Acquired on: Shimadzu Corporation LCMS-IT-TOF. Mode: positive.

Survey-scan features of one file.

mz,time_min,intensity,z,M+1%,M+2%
182.024,17.60,3.0e4,-,-,-
183.000,17.62,1.5e5,-,-,-
146.081,17.62,1.3e5,-,-,-
122.544,17.65,1.9e5,-,-,-
101.069,17.65,5.3e4,-,-,-
111.259,17.67,6.3e4,-,-,-
115.076,17.68,1.4e5,-,-,-
111.213,17.70,3.8e4,-,-,-
149.022,17.73,5.0e4,-,-,-
190.051,17.73,3.0e4,-,-,-
74.058,17.75,1.4e5,-,-,-
141.980,17.75,1.4e5,-,-,-
108.063,17.75,6.0e4,-,-,-
181.058,17.77,3.7e4,-,-,-
82.050,17.77,2.7e4,-,-,-
92.031,17.80,7.0e4,-,-,-
102.440,17.80,2.0e4,-,-,-
131.972,17.82,2.4e4,-,-,-
113.515,17.83,4.5e4,-,-,-
141.984,17.85,9.3e4,-,-,-
152.548,17.85,3.3e4,-,-,-
174.117,17.87,1.1e5,-,-,-
139.051,17.88,1.0e5,-,-,-
194.080,17.88,5.6e4,-,-,-
111.210,17.88,4.6e4,-,-,-
183.008,17.90,8.9e4,-,-,-
160.099,17.90,4.3e4,-,-,-
74.056,17.92,1.5e5,-,-,-
122.547,17.92,5.0e4,-,-,-
181.065,17.93,4.5e4,-,-,-
170.090,17.95,2.7e4,-,-,-
96.060,17.97,7.5e4,-,-,-
101.064,17.97,6.5e4,-,-,-
106.044,17.98,1.4e5,-,-,-
94.046,18.00,8.1e4,-,-,-
160.093,18.02,8.2e4,-,-,-
115.080,18.04,1.3e5,-,-,-
83.428,18.07,1.7e4,-,-,-
130.086,18.08,4.5e4,-,-,-
101.068,18.10,6.3e4,-,-,-
